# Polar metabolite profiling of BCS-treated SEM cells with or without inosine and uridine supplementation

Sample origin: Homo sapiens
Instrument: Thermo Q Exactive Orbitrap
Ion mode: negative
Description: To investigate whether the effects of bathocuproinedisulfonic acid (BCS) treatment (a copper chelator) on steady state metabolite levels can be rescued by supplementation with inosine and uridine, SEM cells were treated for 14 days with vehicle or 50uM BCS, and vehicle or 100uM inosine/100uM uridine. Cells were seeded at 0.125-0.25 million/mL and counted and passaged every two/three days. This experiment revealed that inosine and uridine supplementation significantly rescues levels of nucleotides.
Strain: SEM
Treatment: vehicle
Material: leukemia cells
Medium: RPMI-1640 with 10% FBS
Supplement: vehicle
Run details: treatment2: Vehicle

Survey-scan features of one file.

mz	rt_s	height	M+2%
345.027	630	1.3e5	-
346.056	630	1.1e5	-
130.016	630	1.0e5	-
88.040	630	9.6e4	-
151.982	630	9.4e4	-
153.993	630	8.0e4	-
336.327	630	7.3e4	-
194.997	630	6.8e4	-
229.959	630	5.3e4	-
259.022	631	1.1e5	-
221.030	631	1.1e5	-
284.268	631	1.0e5	-
93.034	631	8.3e4	-
460.003	631	8.2e4	-
341.073	632	1.1e6	-
263.040	632	2.1e5	-
557.081	632	1.5e5	-
467.047	632	1.5e5	-
135.019	632	9.9e4	-
308.051	632	8.9e4	-
112.013	632	8.3e4	-
393.067	632	7.0e4	-
461.073	632	6.3e4	-
181.015	632	5.4e4	-
299.041	634	1.4e5	-
206.031	634	1.2e5	-
422.784	635	1.7e5	-
505.064	635	1.2e5	-
230.000	635	7.5e4	-
80.012	635	4.2e4	-
357.047	636	9.9e4	-
138.039	636	7.1e4	-
118.024	636	6.9e4	-
303.083	637	8.7e5	-
285.072	637	3.4e5	-
71.014	637	3.0e5	-
421.042	637	1.0e5	-
198.005	637	8.6e4	-
146.019	637	8.2e4	-
100.012	637	6.5e4	-
87.009	638	9.4e5	-
451.073	638	2.1e5	-
180.060	638	6.1e4	-
288.975	638	5.5e4	-
135.074	639	3.7e5	-
396.971	639	3.1e5	-
149.010	639	2.2e5	-
248.973	639	1.4e5	-
262.025	639	1.0e5	-
474.974	639	7.6e4	-
201.041	639	7.4e4	-
387.015	639	6.8e4	-
112.042	639	4.0e4	-
541.085	641	2.4e5	-
246.990	641	1.2e5	-
280.056	641	6.9e4	-
171.989	641	6.2e4	-
334.010	642	1.3e6	-
235.046	642	5.7e5	-
155.000	642	4.4e5	-
263.021	642	2.7e5	-
297.883	642	2.6e5	-
395.063	642	2.3e5	-
402.011	642	1.4e5	-
558.113	642	1.0e5	-
242.013	642	9.9e4	-
219.032	642	7.6e4	-
75.009	643	1.1e6	-
667.024	643	2.1e5	-
291.016	643	2.0e5	-
295.030	643	1.6e5	-
184.986	643	1.6e5	-
404.028	643	1.5e5	-
423.249	643	1.3e5	-
312.172	643	1.2e5	-
368.976	643	9.6e4	-
185.113	643	9.2e4	-
153.032	643	8.8e4	-
164.029	643	8.4e4	-
115.041	643	7.7e4	-
233.155	643	6.8e4	-
602.987	644	6.0e5	-
135.027	644	5.3e5	-
259.984	644	4.4e5	-
258.985	644	3.2e5	-
392.036	644	2.7e5	-
260.992	644	2.6e5	-
175.035	644	2.2e5	-
379.007	644	1.8e5	-
303.016	644	1.2e5	-
689.007	644	1.0e5	-
174.964	644	9.2e4	-
302.052	644	8.9e4	-
319.048	644	6.6e4	-
98.743	644	6.0e4	-
94.993	644	5.6e4	-
86.001	644	4.2e4	-
275.041	645	2.6e5	-
130.089	645	5.3e4	-
197.913	645	5.2e4	-
261.948	646	3.4e5	-
265.056	646	3.4e5	-
254.979	646	1.8e5	-
319.011	646	1.7e5	-
295.067	646	1.0e5	-
230.000	646	8.2e4	-
353.043	646	6.6e4	-
524.058	646	5.5e4	-
393.067	646	4.9e4	-
525.053	648	2.1e5	-
449.038	648	1.0e5	-
213.041	648	9.4e4	-
249.062	648	9.3e4	-
555.065	648	8.6e4	-
143.073	648	7.0e4	-
399.042	648	6.5e4	-
182.994	648	4.1e4	-
350.975	649	1.8e5	-
394.938	649	1.8e5	-
603.990	649	1.3e5	-
326.964	649	8.4e4	-
305.985	649	7.3e4	-
346.056	649	5.3e4	-
134.019	649	4.7e4	-
334.046	650	1.3e6	-
523.074	650	2.8e5	-
484.047	650	1.7e5	-
333.046	650	1.0e5	-
96.960	651	6.2e5	-
441.069	651	3.9e5	-
365.035	651	3.1e5	-
285.025	651	2.8e5	-
427.073	651	1.7e5	-
168.982	651	1.5e5	-
313.020	651	1.0e5	-
201.005	651	9.3e4	-
96.009	651	8.5e4	-
522.078	651	7.7e4	-
241.036	651	7.1e4	-
929.301	651	5.7e4	-
112.989	652	5.6e5	-
425.072	652	2.7e5	-
306.940	652	6.4e4	-
483.043	653	1.0e6	-
408.059	653	4.1e5	-
268.039	653	2.4e5	-
371.539	653	2.4e5	-
477.069	653	2.0e5	-
440.998	653	2.0e5	-
343.031	653	1.8e5	-
353.053	653	1.4e5	-
211.035	653	1.4e5	-
280.039	653	1.2e5	-
494.047	653	1.1e5	-
273.061	653	9.3e4	-
394.986	653	8.6e4	-
165.034	653	6.6e4	-
129.094	653	5.8e4	-
340.204	653	5.7e4	-
475.056	653	5.3e4	-
495.043	655	4.0e5	-
439.034	655	2.9e5	-
744.086	655	2.8e5	-
482.046	655	2.4e5	-
193.036	655	2.2e5	-
337.022	655	1.5e5	-
395.027	655	1.5e5	-
407.063	655	1.1e5	-
417.052	655	1.1e5	-
421.007	655	1.0e5	-
440.072	655	8.9e4	-
140.982	655	7.9e4	-
291.053	655	7.9e4	-
479.048	655	6.8e4	-
578.959	655	6.7e4	-
426.057	656	3.5e5	-
485.059	656	2.9e5	-
484.062	656	8.2e4	-
205.036	656	6.9e4	-
197.995	656	6.7e4	-
279.036	657	1.1e6	-
87.009	657	8.2e5	-
382.051	657	1.8e5	-
497.059	657	1.3e5	-
283.067	657	9.9e4	-
454.091	657	7.3e4	-
202.036	657	6.5e4	-
461.016	657	5.5e4	-
427.054	658	1.5e6	5
426.069	658	1.1e6	-
313.004	658	1.0e6	-
96.960	658	9.2e5	-
409.099	658	7.3e5	-
100.988	658	3.7e5	-
393.048	658	3.0e5	-
396.970	658	2.2e5	-
247.007	658	2.1e5	-
443.013	658	1.3e5	-
328.979	658	9.1e4	-
269.014	658	8.2e4	-
238.007	658	6.8e4	-
345.058	658	5.4e4	-
338.966	659	4.1e5	-
312.007	659	2.8e5	-
239.004	659	2.7e5	-
340.982	659	1.7e5	-
441.050	659	1.1e5	-
165.049	659	9.4e4	-
467.084	659	9.2e4	-
88.993	659	9.2e4	-
318.979	659	8.9e4	-
309.992	659	7.1e4	-
349.041	659	7.0e4	-
219.176	659	6.6e4	-
389.985	659	6.2e4	-
235.171	659	4.7e4	-
128.037	661	9.4e5	-
161.027	661	5.3e5	-
365.017	661	3.7e5	-
201.052	661	2.2e5	-
156.014	661	8.7e4	-
377.017	661	7.8e4	-
365.072	661	5.0e4	-
306.015	662	1.5e6	-
233.011	662	1.1e6	-
87.009	662	7.4e5	-
261.006	662	5.1e5	-
263.021	662	3.3e5	-
221.939	662	3.1e5	-
232.015	662	3.0e5	-
323.006	662	2.1e5	-
416.943	662	2.0e5	-
245.011	662	1.8e5	-
588.075	662	1.7e5	-
260.009	662	1.4e5	-
150.953	662	1.1e5	-
364.020	662	1.0e5	-
263.004	662	8.4e4	-
461.093	662	5.8e4	-
304.011	662	5.0e4	-
128.969	663	3.7e5	-
336.057	663	2.2e5	-
400.983	663	2.1e5	-
418.959	663	1.4e5	-
262.025	663	1.4e5	-
149.955	663	1.2e5	-
160.031	663	1.2e5	-
364.052	663	9.8e4	-
318.992	663	8.8e4	-
308.072	663	8.6e4	-
400.949	663	8.5e4	-
269.942	663	8.0e4	-
203.984	663	6.9e4	-
277.001	663	6.9e4	-
290.020	663	6.2e4	-
278.015	663	6.1e4	-
301.020	664	6.8e5	-
322.971	664	3.8e5	-
204.980	664	3.2e5	-
617.154	664	2.7e5	-
376.894	664	2.6e5	-
300.913	664	2.0e5	-
235.027	664	1.8e5	-
617.954	664	1.7e5	-
611.147	664	1.6e5	-
505.083	664	1.2e5	-
300.921	664	9.3e4	-
277.018	664	9.0e4	-
93.034	664	7.8e4	-
189.022	664	7.1e4	-
110.971	665	4.3e5	-
200.966	665	3.5e5	-
132.996	665	3.5e5	-
215.056	665	2.7e5	-
299.916	665	2.3e5	-
291.016	665	2.0e5	-
321.008	665	1.7e5	-
154.948	665	1.6e5	-
155.036	665	1.3e5	-
278.998	665	1.2e5	-
226.932	665	1.2e5	-
200.953	665	1.1e5	-
320.991	665	1.1e5	-
132.000	665	9.6e4	-
202.942	665	9.2e4	-
114.986	665	9.1e4	-
233.155	665	6.9e4	-
437.038	665	6.7e4	-
289.001	666	9.8e5	-
201.041	666	3.9e5	-
272.009	666	3.6e5	-
281.015	666	3.2e5	-
290.947	666	2.0e5	-
287.953	666	1.8e5	-
175.034	666	1.7e5	-
510.956	666	1.5e5	-
88.992	666	1.4e5	-
452.082	666	1.3e5	-
312.942	666	1.0e5	-
213.079	666	5.8e4	-
210.973	668	9.3e5	-
288.949	668	7.7e5	-
87.009	668	6.7e5	-
203.020	668	3.8e5	-
391.051	668	2.8e5	-
245.030	668	2.6e5	-
288.004	668	2.4e5	-
209.977	668	2.2e5	-
282.957	668	1.6e5	-
201.022	668	1.2e5	-
366.927	668	1.2e5	-
186.966	668	9.9e4	-
312.172	668	7.9e4	-
266.023	668	7.3e4	-
202.036	668	6.0e4	-
208.986	668	6.0e4	-
116.008	668	4.8e4	-
270.939	669	3.7e5	-
335.062	669	1.5e5	-
175.032	669	1.5e5	-
384.989	669	1.2e5	-
235.010	669	1.1e5	-
198.955	669	1.1e5	-
289.949	669	1.1e5	-
173.027	669	7.7e4	-
325.022	669	7.2e4	-
348.916	669	6.9e4	-
182.059	669	6.7e4	-
419.027	669	5.3e4	-
166.976	670	1.2e5	-
251.077	670	8.6e4	-
114.057	670	6.3e4	-
421.007	670	5.9e4	-
382.965	670	5.8e4	-
129.093	670	4.8e4	-
273.006	671	1.3e6	-
175.018	671	1.7e5	-
208.938	671	1.2e5	-
261.072	671	1.1e5	-
197.978	671	1.0e5	-
425.093	671	8.8e4	-
368.994	671	8.7e4	-
175.036	671	7.8e4	-
398.967	671	6.2e4	-
380.543	671	5.9e4	-
441.033	671	5.2e4	-
419.014	671	5.1e4	-
265.020	672	9.0e5	-
145.015	672	8.8e5	-
392.052	672	9.2e4	-
404.028	672	7.4e4	-
231.051	672	7.2e4	-
247.057	672	7.1e4	-
270.991	672	6.1e4	-
143.036	672	5.4e4	-
139.024	672	4.9e4	-
408.046	674	1.2e6	-
112.989	674	5.1e5	-
175.018	674	1.4e5	-
98.967	674	1.2e5	-
194.942	674	7.0e4	-
528.991	674	6.2e4	-
449.038	674	4.9e4	-
99.009	675	7.4e5	-
439.053	675	3.8e5	-
303.036	675	2.3e5	-
438.057	675	1.1e5	-
116.037	675	8.4e4	-
218.039	675	6.7e4	-
294.055	675	6.5e4	-
175.089	675	6.2e4	-
326.964	675	5.3e4	-
235.046	675	4.9e4	-
390.048	675	4.9e4	-
272.918	676	7.5e4	-
479.084	676	4.1e4	-
87.009	677	6.6e5	-
138.972	677	6.5e5	-
216.910	677	4.7e5	-
391.019	677	1.9e5	-
252.915	677	1.1e5	-
512.094	677	6.1e4	-
514.093	677	5.6e4	-
510.982	677	5.1e4	-
304.982	678	1.3e6	4
217.036	678	6.3e5	-
118.943	678	3.1e5	-
98.956	678	2.4e5	-
272.041	678	1.7e5	-
196.924	678	1.2e5	-
306.997	678	1.1e5	-
336.859	678	6.5e4	-
431.026	678	5.6e4	-
296.973	678	5.3e4	-
549.053	678	5.0e4	-
118.006	678	4.9e4	-
194.928	680	1.4e6	-
492.932	680	9.4e5	15
293.051	680	5.0e5	-
272.992	680	2.0e5	-
